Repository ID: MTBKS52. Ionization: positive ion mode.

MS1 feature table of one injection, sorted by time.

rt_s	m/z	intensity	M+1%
1125	287.902	8.1e0	-
1125	157.029	5.1e0	-
1126	145.934	2.3e1	-
1127	142.967	3.3e1	-
1127	263.875	2.0e1	-
1127	241.893	1.3e1	-
1127	125.967	4.1e0	-
1128	149.954	4.7e0	-
1129	131.935	6.1e0	-
1130	143.966	3.1e1	-
1130	185.996	1.4e1	-
1131	135.951	3.5e1	-
1131	112.960	8.1e0	-
1132	156.004	5.1e0	-
1132	116.953	4.4e0	-
1132	143.963	3.7e1	-
1132	160.998	1.5e1	-
1132	108.969	6.1e0	-
1133	201.016	1.0e1	-
1134	146.943	1.8e1	-
1135	155.009	3.2e1	-
1135	246.869	1.5e1	-
1136	146.947	1.5e1	-
1136	101.969	9.1e0	-
1136	121.126	4.1e0	-
1136	145.936	3.1e1	-
1136	287.905	8.1e0	-
1136	453.800	4.1e0	-
1137	163.948	1.1e1	-
1138	174.038	6.1e0	-
1139	117.940	3.5e1	-
1139	297.084	6.2e0	-
1139	160.992	1.8e1	-
1139	107.954	1.1e1	-
1139	114.966	1.0e1	-
1139	151.952	5.1e0	-
1139	277.924	5.1e0	-
1140	185.988	1.6e1	-
1140	126.955	4.1e0	-
1141	143.963	3.3e1	-
1142	107.079	5.1e0	-
1142	363.804	5.1e0	-
1142	186.970	2.2e1	-
1143	220.041	1.1e1	-
1144	223.062	6.1e0	-
1145	100.934	1.3e1	-
1145	193.930	7.1e0	-
1145	156.017	5.1e0	-
1145	160.998	2.5e1	-
1145	163.949	1.6e1	-
1146	114.978	7.1e0	-
1147	128.959	2.8e1	-
1147	139.968	1.8e1	-
1147	145.941	3.1e1	-
1147	186.963	1.8e1	-
1147	103.966	5.1e0	-
1148	139.027	9.1e0	-
1148	277.943	4.3e0	-
1148	116.957	4.1e0	-
1149	223.069	7.1e0	-
1149	135.951	4.1e1	-
1149	160.993	1.7e1	-
1149	163.943	1.1e1	-
1150	107.957	1.5e1	-
1151	128.955	2.1e1	-
1152	143.967	2.9e1	-
1152	139.969	2.7e1	-
1152	130.973	2.2e1	-
1153	118.948	4.1e1	-
1154	128.036	5.1e0	-
1155	128.958	2.4e1	-
1155	142.972	2.2e1	-
1156	100.938	1.6e1	-
1156	137.970	4.1e0	-
1156	101.943	4.1e0	-
1157	155.009	3.0e1	-
1157	185.992	1.7e1	-
1158	142.968	2.4e1	-
1158	186.965	1.3e1	-
1158	154.966	5.1e0	-
1158	160.995	1.5e1	-
1158	182.964	1.0e1	-
1159	159.974	8.1e0	-
1159	121.126	5.1e0	-
1160	139.025	8.1e0	-
1160	163.940	1.0e1	-
1160	195.911	5.1e0	-
1162	141.000	6.1e0	-
1162	205.021	5.1e0	-
1162	157.979	4.1e0	-
1164	155.006	2.1e1	-
1164	160.996	1.8e1	-
1164	185.004	7.1e0	-
1164	157.033	5.1e0	-
1164	115.975	4.1e0	-
1165	102.094	1.6e1	-
1165	160.989	1.0e1	-
1165	143.967	2.5e1	-
1166	144.969	6.1e0	-
1166	131.969	5.2e0	-
